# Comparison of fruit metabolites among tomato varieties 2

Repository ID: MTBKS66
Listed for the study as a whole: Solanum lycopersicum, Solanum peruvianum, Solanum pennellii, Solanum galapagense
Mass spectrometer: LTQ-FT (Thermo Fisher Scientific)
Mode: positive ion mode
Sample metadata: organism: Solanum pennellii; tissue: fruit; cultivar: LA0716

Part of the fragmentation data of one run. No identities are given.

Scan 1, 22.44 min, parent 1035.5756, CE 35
398.3224|2
399.4740|2
416.4186|4
417.4165|3
578.4857|2
579.4570|4
873.4810|2
885.4290|1
903.6167|5
1017.5072|100
1018.4489|2

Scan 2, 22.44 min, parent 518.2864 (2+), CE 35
184.4171|27
213.2952|46
217.2494|43
240.1722|45
270.2276|18
282.5919|41
308.1243|26
324.0566|44
327.3024|15
329.2343|13
341.5201|64
356.4280|75
357.1083|64
427.6381|30
430.3914|100
443.3365|15
446.4180|64
458.4538|18
461.3079|37
471.9868|29
482.3878|47
493.8055|14
498.6679|44
500.3472|64
503.4615|11
555.2867|32
575.1475|28

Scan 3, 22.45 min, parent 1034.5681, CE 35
380.3781|2
398.4357|4
416.4627|10
560.5115|2
578.3763|6
854.5203|1
872.5464|2
884.5228|2
902.4757|6
1016.5193|100
1017.5460|2

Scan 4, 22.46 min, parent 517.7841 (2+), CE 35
201.3819|21
268.6674|12
285.7785|8
337.3401|18
341.4417|22
355.3583|68
356.3645|42
386.3317|21
396.5545|60
402.2901|17
407.4039|17
418.5219|13
441.4540|16
458.3263|40
459.2976|20
471.8348|24
474.3654|24
499.2161|100
500.2365|10
851.1624|9

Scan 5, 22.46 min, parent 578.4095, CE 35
173.1334|1
255.2004|14
273.3219|1
560.4623|100
561.3679|4

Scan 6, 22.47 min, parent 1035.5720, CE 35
398.4841|2
399.4043|3
416.3668|4
417.3544|5
561.5555|1
578.4443|2
579.4946|4
873.5402|2
903.5659|7
1017.5337|100
1018.6224|1

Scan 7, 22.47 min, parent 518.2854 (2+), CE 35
167.0986|7
184.2004|3
195.0435|2
255.1883|4
258.3066|9
354.3157|13
397.4302|8
403.1622|4
430.5646|6
444.0863|19
445.3269|16
452.7383|54
458.2944|100
474.4108|39
489.2211|10
491.1086|20
495.0641|4
499.4882|15
500.3619|41
501.7361|20
721.4477|4
1014.6396|10

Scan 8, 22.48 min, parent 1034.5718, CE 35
398.4240|3
416.3973|9
560.4651|2
578.4995|6
740.4474|1
854.4354|1
872.4554|3
884.4781|1
902.5247|5
1016.4438|100
1017.5502|3

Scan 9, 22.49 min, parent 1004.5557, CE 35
398.3559|5
416.3649|9
560.4198|2
578.4377|4
842.4176|3
854.6357|1
872.4517|9
986.4799|100
987.5779|6

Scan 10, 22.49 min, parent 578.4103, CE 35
255.2018|14
273.3387|1
560.4277|100
561.4070|5

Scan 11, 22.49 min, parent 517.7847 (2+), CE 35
163.2050|12
185.1016|14
253.4533|21
271.2765|27
273.2582|18
280.3811|59
309.2864|26
319.3504|15
325.2214|29
329.3201|11
332.8622|33
337.1472|12
355.4160|19
359.4084|15
361.1389|22
379.5125|21
381.9084|11
387.2918|20
405.3619|48
420.9789|11
443.2250|19
488.1660|17
498.5674|100
499.3033|55
500.2303|26
503.0217|27
504.1111|14
849.1814|26

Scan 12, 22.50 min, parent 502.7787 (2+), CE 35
162.9956|43
164.0756|40
166.2050|31
177.1710|32
205.1205|48
211.2331|20
251.2504|21
263.2394|16
289.1083|12
291.0392|18
293.3398|22
320.1664|14
321.1043|47
322.1730|35
323.3400|54
340.0271|18
341.3633|28
358.4488|31
427.3786|21
440.4941|9
457.8809|29
465.7049|12
471.0502|30
474.3978|100
484.0360|56
484.8351|27
494.5681|10
671.9083|64

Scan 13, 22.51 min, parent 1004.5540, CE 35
398.4381|3
416.3956|9
560.4982|1
578.3949|4
710.5807|1
842.5945|3
872.3810|6
986.4396|100
987.4851|6

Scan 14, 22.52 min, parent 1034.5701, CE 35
398.3639|4
416.4240|7
560.3752|2
578.5104|5
740.4905|2
872.4338|3
902.5060|7
1016.4771|100
1017.5426|2

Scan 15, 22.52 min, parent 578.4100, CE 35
255.2197|14
273.2496|1
560.4473|100
561.5016|5

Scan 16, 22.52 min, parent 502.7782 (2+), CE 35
145.1917|21
159.1714|11
163.1434|43
164.1028|10
227.1077|9
246.7499|10
319.9536|17
321.0020|30
321.9632|31
323.1909|10
329.0043|6
340.3102|6
341.0532|25
348.8640|6
362.3133|12
369.2519|7
380.3153|7
400.3998|31
401.2502|16
428.3264|33
430.2635|7
442.5993|19
454.4305|19
459.6643|7
470.4882|8
484.2240|100
485.1690|33
573.0562|14

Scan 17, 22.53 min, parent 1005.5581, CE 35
380.3254|1
398.3710|4
399.3455|1
416.4076|9
417.4542|2
560.3983|2
578.3763|5
579.4624|2
710.5149|1
842.4923|3
843.5392|2
854.5510|1
872.4728|7
873.5282|3
986.5480|100
987.4768|61

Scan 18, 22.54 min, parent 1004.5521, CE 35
398.4031|4
416.4835|7
560.3983|1
578.4115|4
842.4929|3
854.5536|1
872.5468|6
986.4895|100
987.4796|6

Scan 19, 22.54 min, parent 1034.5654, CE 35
380.3722|2
398.3426|5
416.3747|8
560.5146|2
578.5159|5
872.5201|3
884.5969|1
902.5420|7
1016.4863|100
1017.4502|3

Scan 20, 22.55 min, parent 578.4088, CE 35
255.2484|15
273.2669|2
560.3896|100
561.5329|4

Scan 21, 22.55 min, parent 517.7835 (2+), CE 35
163.0946|3
337.0571|1
355.0980|1
499.0615|100

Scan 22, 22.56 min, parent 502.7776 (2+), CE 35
163.1422|74
164.0767|60
165.1210|27
166.2049|19
177.1974|14
312.5132|9
318.9817|27
320.0348|20
321.1496|46
322.1212|98
340.2201|12
357.8749|8
361.8745|19
389.7942|12
394.2200|20
397.3144|22
413.0859|13
421.2072|45
442.3446|16
454.1154|19
459.1352|63
467.0652|34
482.1863|10
484.2811|100
485.1864|56
486.5765|11
490.7316|22
794.2908|15

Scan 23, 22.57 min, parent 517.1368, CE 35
163.0854|3
337.0787|2
499.1220|100

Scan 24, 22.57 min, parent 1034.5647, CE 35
380.4305|1
416.4191|10
560.4783|1
578.5104|6
872.5426|2
884.4703|1
902.5704|7
1016.5098|100
1017.5723|2

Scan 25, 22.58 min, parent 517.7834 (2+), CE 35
163.0824|3
337.0565|2
499.0659|100

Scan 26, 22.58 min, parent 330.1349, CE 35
288.1754|1
312.0682|100

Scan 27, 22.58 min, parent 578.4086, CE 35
255.2420|16
273.2920|1
560.4163|100
561.4957|4

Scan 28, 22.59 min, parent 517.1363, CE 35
163.0787|3
337.0878|2
355.0297|1
499.1092|100

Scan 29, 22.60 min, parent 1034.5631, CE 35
398.3362|4
416.3819|8
560.5321|2
578.4551|5
740.4656|1
872.5306|3
902.5682|8
1016.5090|100
1017.4458|2

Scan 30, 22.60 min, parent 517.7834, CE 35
163.1170|2
337.1680|2
457.2117|2
499.0599|100

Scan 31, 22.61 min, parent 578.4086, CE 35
255.2084|14
273.2123|2
435.3893|1
560.4436|100
561.5166|5

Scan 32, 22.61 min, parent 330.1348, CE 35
161.0098|3
162.9968|3
169.1560|5
175.1087|4
176.8944|4
180.1784|3
188.1078|11
203.0573|3
209.1302|4
214.1194|3
229.8931|3
244.1809|20
245.1483|5
253.7331|5
257.1530|3
259.1841|7
268.0141|5
269.8505|25
273.2303|5
275.0185|4
284.2680|11
287.2399|12
294.2850|16
299.8998|5
312.2726|100
313.1811|5
315.1096|17
316.2385|14

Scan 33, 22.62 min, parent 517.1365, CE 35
163.1559|3
337.1631|2
456.3773|2
457.4361|2
499.0910|100

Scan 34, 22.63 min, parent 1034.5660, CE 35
398.3999|4
416.4355|7
560.2517|2
578.5128|6
872.4061|2
884.5250|1
902.5260|6
998.4077|1
1016.5229|100
1017.5955|2

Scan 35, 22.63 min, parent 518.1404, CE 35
163.0285|3
164.0918|2
272.2741|2
273.3156|1
283.1418|3
289.0846|1
324.9633|3
336.9654|2
343.0991|1
428.4151|2
429.2954|2
442.2856|1
443.3051|4
456.3121|6
457.3612|44
458.3585|11
499.0886|42
500.0548|100

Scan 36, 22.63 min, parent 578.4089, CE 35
255.2101|15
273.3323|1
548.8244|1
560.4420|100
561.4222|5

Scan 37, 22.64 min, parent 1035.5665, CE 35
398.3517|2
399.3960|2
416.3852|3
417.4906|4
578.4343|2
579.4525|3
873.4293|2
902.5348|1
903.5250|6
1017.5044|100
1018.5056|2

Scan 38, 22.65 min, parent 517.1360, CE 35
163.0545|2
337.1459|2
456.3866|4
457.4478|2
499.1011|100

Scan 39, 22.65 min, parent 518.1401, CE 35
163.0248|3
354.9632|1
355.9561|2
456.2944|1
457.3425|21
458.3989|10
499.0897|15
500.1065|100

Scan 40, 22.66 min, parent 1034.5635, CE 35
380.4608|1
398.4521|4
416.4813|6
560.5414|2
578.4883|6
740.5469|1
872.5760|3
884.4869|1
902.6135|6
1016.5388|100
1017.6431|2

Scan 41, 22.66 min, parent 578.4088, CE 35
255.2262|14
273.1970|1
548.8648|2
560.4321|100
561.5357|4

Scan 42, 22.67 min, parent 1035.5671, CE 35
398.4301|2
399.4694|3
416.3306|5
417.3841|5
561.4570|1
578.4226|2
579.4650|4
872.9700|1
873.6935|1
903.5627|6
999.5972|1
1017.4949|100
1018.4105|2

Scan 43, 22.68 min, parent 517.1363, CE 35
163.0570|3
337.1755|2
456.3427|8
457.3328|3
499.0959|100

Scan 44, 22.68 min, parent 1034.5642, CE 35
380.3268|2
398.4757|5
416.4000|8
560.4703|1
578.4372|5
872.4291|2
902.4976|6
1016.4757|100
1017.5107|2

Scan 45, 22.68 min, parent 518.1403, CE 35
163.0533|4
164.1478|1
253.2076|1
273.2629|1
283.0697|2
301.0891|1
325.2049|1
326.1856|1
338.2583|2
343.2921|2
344.2240|2
345.3113|1
354.9339|1
356.0572|3
388.2421|1
428.3547|2
429.2847|3
437.2739|1
443.3049|6
444.3373|4
456.7621|16
457.4276|61
458.4792|43
499.3630|23
500.1212|100
501.1642|2
508.7375|1

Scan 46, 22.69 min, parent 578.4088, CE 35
255.1980|16
273.1930|2
548.8852|2
560.4459|100
561.3832|6

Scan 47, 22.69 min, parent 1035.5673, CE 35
398.3791|2
399.3810|2
416.3912|3
417.4402|5
578.3806|2
579.5270|4
873.4020|3
885.4883|1
903.5771|5
1017.5300|100
1018.5060|2

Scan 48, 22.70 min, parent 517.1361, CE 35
163.0094|3
337.0991|2
354.9147|1
456.3368|6
457.3281|3
499.0859|100

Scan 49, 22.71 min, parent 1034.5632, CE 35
398.3496|4
416.4545|7
560.5112|2
578.4751|5
740.4086|1
872.4380|2
884.5552|1
902.5005|6
1016.4990|100
1017.5049|2

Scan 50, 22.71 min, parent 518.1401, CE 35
163.0099|2
164.1067|3
272.1694|1
273.2318|3
283.2300|4
302.2569|1
338.1404|2
345.2054|1
355.9153|3
357.3425|2
404.9040|2
428.3290|1
429.2605|3
443.2796|5
444.2795|7
456.7510|8
457.4546|27
458.3839|90
473.7919|2
500.1136|100
500.9711|2

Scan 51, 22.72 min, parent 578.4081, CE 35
255.2114|13
273.2032|2
560.4064|100
561.4925|4
